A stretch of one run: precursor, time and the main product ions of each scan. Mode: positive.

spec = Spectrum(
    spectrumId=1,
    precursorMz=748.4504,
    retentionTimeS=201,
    peakList=[(102.0564, 184), (120.0804, 171), (172.0950, 345), (173.1270, 156), (201.1221, 240), (273.1446, 459), (300.1916, 180), (326.2042, 182), (354.2008, 350), (368.2313, 186), (372.2116, 268), (471.2808, 999), (472.2841, 579), (748.4506, 356)]
)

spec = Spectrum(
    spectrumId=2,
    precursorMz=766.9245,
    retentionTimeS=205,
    peakList=[(173.1295, 64), (273.1411, 81), (354.2007, 77), (522.7837, 91), (532.2874, 61), (579.8340, 100), (653.3677, 78), (666.8663, 61), (717.8912, 69), (718.3970, 60), (745.4152, 94), (745.9138, 60), (758.4133, 59), (766.9229, 999)]
)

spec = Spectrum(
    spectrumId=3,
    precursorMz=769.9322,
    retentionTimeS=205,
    peakList=[(173.0981, 62), (255.1316, 116), (273.1408, 90), (531.7805, 68), (532.2913, 65), (579.3294, 128), (579.8439, 63), (708.3874, 102), (745.9297, 90), (766.9230, 568), (767.4255, 999), (767.9304, 467), (768.4280, 265), (769.9312, 365)]
)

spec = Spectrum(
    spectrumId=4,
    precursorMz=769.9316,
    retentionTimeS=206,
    peakList=[(273.1460, 149), (372.2143, 137), (523.2863, 123), (579.8354, 164), (631.3596, 137), (717.3897, 114), (718.3898, 110), (758.4107, 150), (759.9410, 107), (766.9232, 944), (767.4255, 999), (767.9277, 468), (768.4261, 279), (769.9291, 629)]
)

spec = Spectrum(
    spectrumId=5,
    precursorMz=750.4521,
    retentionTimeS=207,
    peakList=[(173.1290, 222), (201.1222, 540), (255.1361, 404), (273.1439, 593), (326.2069, 297), (354.2037, 613), (372.2136, 488), (373.2169, 228), (451.2668, 386), (471.2793, 999), (472.2802, 410), (662.4089, 259), (747.9535, 576), (748.4523, 440)]
)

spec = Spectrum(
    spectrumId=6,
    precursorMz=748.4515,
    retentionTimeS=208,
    peakList=[(173.1287, 327), (183.1113, 183), (201.1225, 289), (255.1363, 241), (273.1443, 428), (300.1895, 141), (354.2028, 387), (372.2129, 451), (451.2635, 532), (471.2790, 999), (472.2827, 156), (564.3497, 209), (662.4010, 159), (748.4519, 327)]
)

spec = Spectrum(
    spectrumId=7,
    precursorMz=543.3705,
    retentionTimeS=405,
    peakList=[(146.9948, 66), (191.1093, 74), (291.1625, 241), (292.1616, 94), (293.1728, 89), (309.1724, 999), (310.1763, 337), (311.1849, 55), (327.1847, 328), (328.1855, 105), (543.3736, 97)]
)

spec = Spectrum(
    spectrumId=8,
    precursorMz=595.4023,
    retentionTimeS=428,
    peakList=[(99.9797, 37), (301.1974, 86), (302.2095, 32), (315.1960, 23), (317.1757, 836), (318.1825, 212), (319.1811, 26), (320.2091, 35), (321.1701, 38), (335.1884, 999), (336.1906, 305), (337.1931, 66), (407.4219, 40), (460.4379, 26)]
)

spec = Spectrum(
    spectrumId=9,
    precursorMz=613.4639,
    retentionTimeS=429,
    peakList=[(128.9665, 48), (177.1200, 49), (241.0530, 55), (255.0642, 61), (265.0926, 59), (302.2113, 52), (330.1296, 65), (331.1355, 94), (332.1376, 146), (333.1500, 999), (334.1527, 155), (335.1554, 66), (344.8757, 52), (613.4638, 827)]
)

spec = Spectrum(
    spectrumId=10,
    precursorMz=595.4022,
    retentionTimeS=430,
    peakList=[(227.0993, 40), (255.2256, 67), (266.1135, 33), (301.2035, 153), (303.1989, 57), (317.1774, 680), (318.1804, 192), (319.2000, 53), (335.1434, 71), (335.1890, 999), (336.1909, 185), (353.1970, 81), (358.2011, 78), (505.2715, 39)]
)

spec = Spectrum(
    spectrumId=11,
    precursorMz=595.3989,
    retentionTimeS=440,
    peakList=[(147.1154, 65), (317.1776, 707), (318.1777, 178), (335.1879, 999), (336.1925, 243), (450.1393, 75), (465.1474, 68), (491.1255, 66), (492.1323, 60), (493.1290, 65), (547.1561, 122), (548.1554, 63), (565.1721, 94), (593.1708, 209)]
)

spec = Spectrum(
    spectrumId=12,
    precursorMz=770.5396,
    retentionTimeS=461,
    peakList=[(264.1912, 44), (265.2000, 90), (286.1862, 57), (291.1588, 42), (394.2661, 54), (417.2688, 62), (517.3318, 46), (770.5387, 999)]
)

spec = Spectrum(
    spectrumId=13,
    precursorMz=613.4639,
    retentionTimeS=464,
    peakList=[(145.0624, 49), (146.9828, 62), (194.9997, 52), (203.1335, 49), (245.2144, 46), (331.1033, 52), (333.1746, 62), (335.1661, 416), (336.1692, 87), (351.1772, 45), (353.1753, 93), (354.2098, 52), (437.4014, 105), (613.4645, 999)]
)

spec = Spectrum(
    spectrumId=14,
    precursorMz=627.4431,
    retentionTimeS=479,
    peakList=[(494.2798, 60), (522.2523, 65), (523.2631, 64), (552.2673, 45), (560.2348, 41), (610.4914, 57), (624.2882, 55), (625.2704, 46), (627.4417, 999)]
)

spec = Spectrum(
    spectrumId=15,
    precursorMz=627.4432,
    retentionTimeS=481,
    peakList=[(278.2863, 75), (326.1179, 88), (516.3799, 77), (625.3047, 99), (627.4422, 999)]
)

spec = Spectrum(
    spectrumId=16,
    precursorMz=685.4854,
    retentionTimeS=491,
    peakList=[(157.0932, 77), (505.2316, 49), (557.3914, 49), (685.4850, 999)]
)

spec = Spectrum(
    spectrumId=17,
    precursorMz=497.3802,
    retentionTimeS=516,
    peakList=[(494.5571, 135), (495.5719, 55), (497.3785, 999)]
)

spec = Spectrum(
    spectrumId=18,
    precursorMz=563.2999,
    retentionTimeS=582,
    peakList=[(433.1991, 79), (435.2525, 141), (436.2554, 51), (447.2162, 126), (448.2175, 59), (461.2299, 103), (506.2332, 39), (507.2691, 96), (517.2603, 39), (534.2712, 50), (535.2872, 143), (536.3041, 77), (537.3069, 46), (563.2999, 999)]
)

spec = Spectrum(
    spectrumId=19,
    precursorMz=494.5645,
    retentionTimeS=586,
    peakList=[(242.2827, 65), (270.2385, 42), (494.5620, 999)]
)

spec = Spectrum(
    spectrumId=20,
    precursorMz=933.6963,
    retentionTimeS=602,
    peakList=[(187.0754, 114), (211.1082, 64), (223.1115, 53), (225.1236, 101), (226.0977, 80), (241.1219, 999), (242.1241, 163), (253.1176, 111), (431.3261, 58), (449.3410, 295), (450.3478, 117), (467.3504, 552), (468.3539, 190), (797.5209, 66)]
)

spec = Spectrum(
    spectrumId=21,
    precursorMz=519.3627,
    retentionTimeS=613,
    peakList=[(100.0493, 330), (125.1303, 296), (229.1190, 305), (270.3143, 737), (519.3675, 999)]
)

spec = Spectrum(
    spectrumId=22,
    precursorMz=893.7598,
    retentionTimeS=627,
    peakList=[(133.9853, 76), (163.1102, 164), (165.0889, 271), (166.0891, 102), (201.1035, 72), (205.1233, 74), (219.1377, 84), (247.1691, 142), (380.3863, 74), (411.3575, 84), (429.3713, 999), (430.3770, 213), (432.3854, 80), (675.4210, 72)]
)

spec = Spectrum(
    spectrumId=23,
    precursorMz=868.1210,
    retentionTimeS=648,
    peakList=[(227.1978, 36), (533.2512, 88), (534.2535, 23), (592.2659, 271), (593.2753, 999), (594.2790, 229)]
)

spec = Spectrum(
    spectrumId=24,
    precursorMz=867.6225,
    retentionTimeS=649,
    peakList=[(145.0841, 20), (203.1264, 25), (227.1981, 30), (255.2336, 26), (533.2531, 88), (592.2694, 231), (593.2761, 999), (594.2794, 165)]
)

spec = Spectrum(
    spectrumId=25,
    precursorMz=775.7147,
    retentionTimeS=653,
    peakList=[(101.0463, 76), (163.1866, 74), (203.1012, 117), (313.3452, 125), (314.3484, 58), (335.3369, 117), (336.3419, 66), (497.4230, 399), (498.4235, 177), (519.4142, 229), (521.4370, 83), (588.6664, 59), (736.7324, 62), (775.7119, 999)]
)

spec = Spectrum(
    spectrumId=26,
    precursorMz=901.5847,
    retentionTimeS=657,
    peakList=[(531.2383, 241), (532.2393, 114), (559.2308, 223), (560.2344, 118), (563.2634, 616), (564.2635, 196), (591.2598, 999), (592.2623, 369), (593.2637, 117), (622.2751, 240), (623.2835, 648), (624.2872, 344), (899.1131, 182), (901.5874, 765)]
)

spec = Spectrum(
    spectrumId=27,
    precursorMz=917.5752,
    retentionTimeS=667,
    peakList=[(503.2422, 224), (504.2466, 165), (552.2672, 198), (565.2405, 345), (579.2587, 630), (580.2627, 489), (591.2551, 179), (606.2448, 205), (607.2554, 551), (608.2614, 191), (609.2631, 187), (639.2780, 548), (640.2783, 241), (917.5727, 999)]
)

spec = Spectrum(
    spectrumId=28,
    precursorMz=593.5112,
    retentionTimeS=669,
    peakList=[(109.1031, 136), (134.1004, 81), (310.3077, 94), (313.2349, 191), (313.2705, 999), (313.3626, 90), (313.3873, 101), (314.2731, 173), (337.2693, 603), (338.2709, 175), (339.2810, 74), (575.5021, 258), (576.5049, 124), (593.5164, 145)]
)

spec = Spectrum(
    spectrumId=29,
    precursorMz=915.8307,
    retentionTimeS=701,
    peakList=[(531.3755, 444), (532.3763, 205), (559.3719, 357), (565.3893, 202), (577.4280, 274), (578.4362, 250), (579.4052, 279), (580.4147, 370), (591.4043, 999), (592.4110, 322), (637.4617, 544), (638.4574, 194), (641.4235, 172), (915.8308, 500)]
)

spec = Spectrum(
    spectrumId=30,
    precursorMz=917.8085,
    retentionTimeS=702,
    peakList=[(503.3676, 116), (552.4096, 220), (553.4157, 109), (565.3833, 301), (566.3878, 129), (579.4025, 595), (580.4098, 346), (591.3987, 141), (607.4054, 287), (608.4090, 144), (639.4412, 424), (640.4416, 197), (885.7839, 167), (917.8068, 999)]
)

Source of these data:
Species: Alcyonacea (coral)
MS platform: maXis 4G
Preparation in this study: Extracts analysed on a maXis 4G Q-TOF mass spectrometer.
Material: coral extract
Method: maXis 4G, LC-MS/MS
Project: SIO coral
